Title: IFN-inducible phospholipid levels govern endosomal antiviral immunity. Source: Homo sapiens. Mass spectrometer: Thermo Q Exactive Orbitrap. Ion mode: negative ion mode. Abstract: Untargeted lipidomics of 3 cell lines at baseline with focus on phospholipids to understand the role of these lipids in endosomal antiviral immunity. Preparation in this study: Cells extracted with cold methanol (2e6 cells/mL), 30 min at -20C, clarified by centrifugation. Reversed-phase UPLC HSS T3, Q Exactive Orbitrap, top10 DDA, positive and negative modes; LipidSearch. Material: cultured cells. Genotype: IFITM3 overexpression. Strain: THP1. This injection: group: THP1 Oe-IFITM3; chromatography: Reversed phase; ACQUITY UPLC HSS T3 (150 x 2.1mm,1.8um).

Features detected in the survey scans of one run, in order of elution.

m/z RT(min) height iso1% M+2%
395.2671 11.33 2.0e4 - -
805.4800 11.35 1.2e5 - -
1189.7584 11.35 4.3e4 - -
1187.7458 11.35 2.9e4 - -
1173.7292 11.35 2.6e4 80 -
451.3110 11.35 2.6e4 - -
309.1542 11.35 2.4e4 - -
816.5798 11.35 1.8e4 - -
187.0974 11.35 1.5e4 - -
658.3691 11.37 1.3e5 - -
855.5381 11.37 4.9e4 - -
841.5226 11.37 3.9e4 41 -
1011.5445 11.37 2.8e4 - -
720.4842 11.37 2.7e4 - -
423.4221 11.37 2.6e4 - -
439.3806 11.37 2.2e4 - -
297.2807 11.37 1.9e4 - -
164.8949 11.37 1.3e4 - -
1191.7747 11.40 1.4e5 - -
822.5323 11.40 1.3e5 - -
823.5367 11.40 1.1e5 - -
161.9131 11.40 4.9e4 - -
858.5152 11.40 4.6e4 - -
702.4162 11.40 4.4e4 - -
379.2815 11.40 3.2e4 - -
646.2960 11.40 2.7e4 - -
393.2978 11.40 2.5e4 - -
779.3942 11.40 2.1e4 - -
833.5601 11.40 1.9e4 - -
947.5322 11.42 9.5e4 34 -
464.3321 11.42 7.1e4 - -
498.1724 11.42 3.1e4 - -
718.3361 11.42 2.6e4 - -
722.4559 11.42 2.3e4 - -
990.4949 11.42 1.8e4 - -
176.0825 11.42 1.6e4 - -
726.5102 11.42 1.5e4 - -
987.4949 11.44 1.3e5 47 -
945.5262 11.44 1.2e5 - -
1004.5087 11.44 6.7e4 57 -
1037.5603 11.44 5.3e4 - -
985.5441 11.44 5.2e4 45 -
1199.7456 11.44 4.0e4 75 60
221.8941 11.44 4.0e4 - -
588.3282 11.44 3.9e4 - -
1003.5089 11.44 3.7e4 - -
788.5252 11.44 2.9e4 - -
925.5851 11.44 2.8e4 - -
1051.5733 11.44 2.6e4 - -
839.5225 11.44 2.4e4 75 -
1054.5473 11.44 2.1e4 - -
736.3467 11.44 2.0e4 - -
744.4851 11.44 1.9e4 - -
780.5206 11.47 1.5e5 48 -
778.5709 11.47 1.2e5 - -
734.4782 11.47 9.1e4 66 -
327.1917 11.47 3.1e4 - -
787.5349 11.47 2.0e4 - -
714.5114 11.49 1.0e5 44 -
1208.7771 11.49 4.3e4 - -
750.5090 11.49 3.0e4 - -
860.6069 11.49 2.7e4 - -
797.5171 11.49 2.6e4 - -
761.3841 11.49 2.2e4 - -
843.6529 11.49 1.8e4 - -
770.5002 11.49 1.8e4 - -
283.1384 11.49 1.7e4 - -
743.3924 11.49 1.4e4 - -
772.5162 11.51 1.1e5 - -
363.3281 11.51 8.9e4 26 -
688.4946 11.51 4.9e4 - -
1259.8057 11.51 4.3e4 89 -
559.3099 11.51 3.9e4 - -
859.5756 11.51 3.4e4 - -
255.1976 11.51 2.9e4 - -
793.5427 11.51 1.7e4 - -
546.3947 11.51 1.6e4 - -
1265.9855 11.51 1.4e4 - -
995.5896 11.53 7.7e4 35 -
1233.7894 11.53 5.4e4 67 -
170.8328 11.53 5.4e4 - -
981.5708 11.53 5.0e4 97 -
998.5638 11.53 4.9e4 57 -
846.5923 11.53 4.7e4 - -
878.5843 11.53 3.3e4 - -
768.5200 11.53 3.1e4 - -
823.4901 11.53 3.0e4 - -
584.3569 11.53 2.9e4 - -
607.3659 11.53 2.9e4 - -
953.5817 11.53 2.8e4 - -
866.5956 11.53 1.8e4 - -
1013.5102 11.53 1.6e4 - -
408.1920 11.53 1.4e4 - -
896.6076 11.56 3.5e4 - -
778.3939 11.56 2.9e4 - -
323.1695 11.56 2.7e4 - -
660.3691 11.56 2.7e4 - -
795.5373 11.56 2.4e4 - -
520.3783 11.56 2.3e4 - -
271.2288 11.56 2.1e4 - -
730.5056 11.56 1.9e4 - -
683.3161 11.56 1.9e4 - -
192.8562 11.56 1.7e4 - -
450.3166 11.58 1.1e5 - -
974.5572 11.58 6.1e4 - -
843.5383 11.58 4.9e4 - -
1213.7602 11.58 3.7e4 - -
666.4526 11.58 3.2e4 - -
446.3582 11.58 2.0e4 - -
751.5101 11.58 2.0e4 - -
380.1608 11.58 1.7e4 - -
515.3911 11.60 1.1e5 40 -
829.6011 11.60 5.7e4 78 -
787.5555 11.60 5.5e4 57 -
842.5956 11.60 3.7e4 46 -
313.1760 11.60 3.1e4 - -
643.4184 11.60 2.0e4 - -
1129.6656 11.60 1.8e4 - -
615.5406 11.60 1.6e4 - -
410.1632 11.63 5.4e4 - -
810.5328 11.63 4.6e4 - -
716.5265 11.63 4.0e4 - -
207.0122 11.63 3.1e4 - -
794.5350 11.63 2.5e4 - -
731.5377 11.63 2.2e4 - -
353.2167 11.63 1.9e4 - -
194.9885 11.63 1.6e4 - -
569.3388 11.65 8.6e4 42 -
216.8806 11.65 7.0e4 - -
746.4979 11.65 5.0e4 - -
244.8977 11.65 4.4e4 - -
195.8551 11.65 2.7e4 - -
393.2863 11.65 1.4e4 - -
199.8499 11.65 1.4e4 - -
817.6010 11.67 6.5e4 59 -
481.3323 11.67 4.5e4 - -
389.3438 11.67 4.0e4 - -
247.8930 11.67 3.3e4 - -
217.8784 11.67 2.9e4 - -
191.8580 11.67 1.5e4 - -
483.3295 11.67 1.5e4 - -
560.3124 11.67 1.4e4 - -
756.5211 11.70 9.8e4 46 -
1173.7674 11.70 9.7e4 - -
759.5025 11.70 5.3e4 - -
794.5629 11.70 2.9e4 - -
190.8591 11.70 2.5e4 - -
337.1856 11.70 2.2e4 - -
156.9804 11.70 1.9e4 - -
756.4682 11.70 1.6e4 - -
745.4864 11.72 7.8e4 - -
921.5272 11.72 7.2e4 51 -
963.4951 11.72 5.3e4 - -
961.5439 11.72 2.9e4 - -
1189.7604 11.72 2.4e4 - -
1247.8065 11.72 2.1e4 - -
215.8942 11.72 2.0e4 - -
989.5120 11.72 1.8e4 - -
680.4080 11.72 1.8e4 - -
236.0966 11.72 1.3e4 - -
283.2117 11.72 1.3e4 - -
806.5361 11.74 1.1e5 46 -
497.1691 11.74 9.8e4 - -
958.5760 11.74 3.5e4 - -
980.5109 11.74 3.2e4 88 -
853.5807 11.74 2.0e4 - -
393.2960 11.74 1.4e4 - -
748.4930 11.76 5.3e4 49 -
752.5244 11.76 5.1e4 - -
153.1027 11.76 4.9e4 - -
466.3040 11.76 3.0e4 - -
341.2074 11.76 2.8e4 - -
255.1358 11.76 2.3e4 - -
849.5060 11.76 2.2e4 - -
189.8612 11.76 1.9e4 - -
151.0870 11.76 1.6e4 - -
482.3350 11.76 1.2e4 - -
786.5073 11.79 1.3e5 45 -
583.3545 11.79 6.0e4 - -
972.5912 11.79 2.7e4 - -
323.2215 11.79 2.2e4 - -
857.6774 11.79 2.1e4 - -
779.3968 11.79 1.8e4 - -
508.3774 11.79 1.5e4 - -
857.5561 11.81 1.3e5 - -
1261.7240 11.81 8.4e4 58 57
875.4796 11.81 6.6e4 - -
870.5912 11.81 5.7e4 - -
833.5130 11.81 5.2e4 75 -
884.6093 11.81 3.0e4 - -
1339.7407 11.81 2.6e4 - -
268.0691 11.81 1.6e4 - -
1288.7391 11.83 1.3e5 71 30
801.5724 11.83 9.0e4 - -
899.6045 11.83 8.3e4 42 -
1353.7563 11.83 5.4e4 63 -
680.4681 11.83 3.5e4 - -
762.4766 11.83 3.1e4 - -
706.5065 11.83 3.1e4 - -
812.5496 11.86 1.4e5 - -
732.5206 11.86 2.7e4 - -
975.5619 11.86 2.1e4 - -
325.3124 11.88 6.8e4 - -
439.3810 11.88 6.1e4 - -
791.5477 11.88 5.3e4 - -
831.6144 11.88 4.3e4 - -
709.5064 11.88 2.9e4 - -
811.5316 11.88 2.8e4 - -
789.5045 11.88 2.8e4 - -
753.5285 11.88 2.4e4 - -
736.5223 11.90 1.4e5 44 -
734.5570 11.90 8.6e4 30 -
710.4802 11.90 6.3e4 40 -
773.5176 11.90 4.8e4 - -
453.3967 11.90 3.5e4 - -
172.8297 11.90 3.2e4 - -
659.5136 11.90 2.8e4 - -
555.2223 11.90 2.8e4 - -
730.5062 11.90 2.3e4 - -
872.6063 11.90 2.2e4 - -
921.7149 11.90 1.9e4 - -
739.4894 11.93 6.3e4 41 -
794.5356 11.95 1.0e5 57 -
786.5361 11.95 6.9e4 - -
918.6089 11.97 9.1e4 55 -
901.6196 11.97 8.3e4 - -
1063.6954 11.97 4.8e4 - -
685.5294 11.97 3.9e4 - -
735.5254 11.97 2.7e4 - -
868.6113 11.97 2.2e4 - -
194.9886 11.97 1.5e4 - -
814.5193 12.00 1.2e5 74 36
1150.6763 12.00 7.5e4 59 -
1164.6924 12.00 5.2e4 - -
1014.6830 12.00 2.2e4 - -
692.5417 12.00 1.9e4 - -
813.5517 12.02 8.2e4 - -
903.5980 12.02 7.8e4 - -
787.5370 12.02 3.6e4 - -
909.5232 12.02 2.7e4 - -
830.5228 12.02 2.6e4 - -
774.4727 12.02 2.5e4 - -
754.5432 12.02 2.4e4 - -
825.6175 12.02 1.6e4 - -
790.5417 12.04 1.5e5 - -
906.5523 12.04 1.1e5 64 -
493.3593 12.04 9.3e4 - -
765.5065 12.04 9.1e4 47 -
892.5354 12.04 6.6e4 58 -
933.5700 12.04 4.5e4 - -
596.3744 12.04 2.6e4 - -
716.5271 12.04 2.6e4 - -
926.5172 12.04 2.5e4 - -
791.4657 12.04 2.2e4 - -
795.5983 12.04 2.1e4 - -
688.4923 12.04 1.9e4 - -
1090.7178 12.04 1.8e4 - -
270.2530 12.04 1.8e4 - -
446.3578 12.04 1.7e4 - -
369.2423 12.04 1.7e4 - -
757.4082 12.04 1.5e4 - -
840.5352 12.07 7.7e4 - -
918.5520 12.07 4.4e4 64 -
923.5411 12.07 3.2e4 - -
439.3808 12.09 1.3e5 32 -
818.4985 12.09 7.3e4 49 -
660.4635 12.09 3.4e4 - -
769.4813 12.09 2.9e4 - -
1108.7036 12.09 2.4e4 - -
1094.6896 12.09 2.2e4 - -
844.6544 12.09 2.1e4 - -
910.5269 12.09 1.5e4 - -
799.4911 12.11 8.7e4 46 -
821.4737 12.11 8.7e4 51 -
804.4832 12.11 8.6e4 48 -
708.4910 12.11 7.5e4 - -
759.5051 12.11 4.7e4 - -
187.0974 12.11 1.8e4 - -
825.5075 12.13 1.3e5 49 13
686.4793 12.13 1.2e5 44 -
830.4957 12.13 1.1e5 56 -
847.4888 12.13 1.0e5 49 -
844.5135 12.13 1.0e5 49 -
1249.8192 12.13 3.8e4 82 -
856.5364 12.13 3.8e4 63 -
820.4704 12.13 3.6e4 - -
862.4373 12.13 3.1e4 - -
379.2805 12.13 1.7e4 - -
151.0506 12.13 1.5e4 - -
778.5383 12.16 2.9e4 - -
763.5817 12.16 2.3e4 - -
1015.6853 12.16 1.6e4 - -
988.6238 12.18 1.2e5 - -
875.6053 12.18 6.7e4 - -
755.5463 12.18 1.7e4 - -
742.5430 12.20 1.2e5 50 -
770.5391 12.20 5.1e4 46 -
752.5494 12.20 4.1e4 60 -
884.6052 12.20 4.0e4 50 -
760.5126 12.20 3.3e4 - -
201.9408 12.20 2.3e4 - -
198.9417 12.20 1.7e4 - -
770.5133 12.23 4.9e4 49 -
754.5067 12.23 2.9e4 - -
721.5518 12.23 2.8e4 - -
895.6591 12.23 1.9e4 - -
567.3924 12.23 1.7e4 - -
164.8950 12.23 1.7e4 - -
405.3051 12.23 1.5e4 - -
790.5175 12.25 1.1e5 - -
716.5279 12.25 5.6e4 49 -
869.5357 12.25 3.5e4 - -
639.4867 12.25 3.2e4 - -
269.1517 12.25 1.7e4 - -
782.5727 12.25 1.6e4 - -
796.5527 12.27 1.4e5 49 -
917.6154 12.27 8.9e4 - -
161.8935 12.27 1.5e4 - -
882.5506 12.30 1.4e5 - -
499.3813 12.30 1.1e5 - -
794.5709 12.30 8.5e4 44 -
924.5435 12.30 2.0e4 - -
944.5655 12.30 1.9e4 - -
898.5310 12.30 1.9e4 - -
900.5430 12.30 1.8e4 - -
1066.7182 12.30 1.7e4 - -
903.5176 12.30 1.6e4 - -
893.5702 12.32 5.2e4 - -
797.4758 12.32 3.6e4 - -
780.4833 12.32 3.0e4 - -
958.5828 12.32 2.8e4 59 -
794.5007 12.32 2.7e4 - -
750.5392 12.34 1.1e5 41 -
868.5329 12.34 7.1e4 - -
806.4998 12.34 5.4e4 - -
654.5819 12.34 4.8e4 41 -
749.5738 12.34 3.0e4 - -
1096.7044 12.34 2.8e4 - -
775.4928 12.34 2.8e4 - -
379.2700 12.34 2.3e4 - -
1494.0593 12.34 2.2e4 - -
395.2672 12.34 2.1e4 - -
637.5920 12.34 2.0e4 - -
154.0504 12.34 2.0e4 - -
268.1927 12.34 1.4e4 - -
736.5185 12.37 1.4e5 46 -
816.5346 12.37 8.9e4 - -
150.0667 12.37 6.8e4 - -
895.5509 12.37 4.1e4 - -
870.5331 12.37 3.2e4 - -
856.6088 12.37 3.1e4 - -
897.5659 12.37 2.2e4 - -
933.7291 12.37 2.1e4 - -
190.0984 12.37 2.1e4 - -
559.3102 12.37 2.0e4 - -
402.1325 12.37 1.9e4 - -
285.2719 12.37 1.7e4 - -
163.0872 12.37 1.6e4 - -
265.0120 12.37 1.6e4 - -
368.2432 12.37 1.6e4 - -
483.3296 12.37 1.6e4 - -
255.1359 12.37 1.5e4 - -
391.3597 12.39 7.4e4 24 -
706.5092 12.39 5.2e4 - -
823.4913 12.39 5.0e4 39 -
673.5294 12.39 3.9e4 - -
753.5061 12.39 3.6e4 - -
851.5225 12.39 3.5e4 - -
164.0824 12.39 3.1e4 - -
899.5388 12.39 3.0e4 - -
902.5178 12.39 2.6e4 - -
176.0826 12.39 2.3e4 - -
718.3366 12.39 2.1e4 - -
722.4558 12.39 2.1e4 - -
668.4688 12.41 6.8e4 45 -
682.4852 12.41 4.9e4 53 -
168.0022 12.41 3.5e4 - -
807.5051 12.41 2.7e4 - -
779.5220 12.43 6.1e4 60 -
855.5551 12.43 2.9e4 - -
673.3966 12.43 2.2e4 - -
561.2247 12.43 2.1e4 - -
801.5102 12.46 5.7e4 - -
707.5113 12.46 2.0e4 - -
156.9804 12.48 1.8e4 - -
757.4087 12.48 1.7e4 - -
1476.0496 12.50 8.2e4 87 -
805.5369 12.50 6.7e4 - -
759.5404 12.50 6.6e4 - -
1253.7777 12.50 6.0e4 76 -
1060.7090 12.50 5.1e4 - -
653.5017 12.50 3.5e4 - -
890.4565 12.50 2.9e4 - -
796.5928 12.50 2.6e4 - -
778.4587 12.53 1.2e5 46 35
804.4624 12.53 1.0e5 - -
1463.9802 12.53 8.6e4 96 64
1313.7984 12.53 8.5e4 64 -
870.4925 12.53 7.8e4 49 -
684.4281 12.53 7.5e4 - -
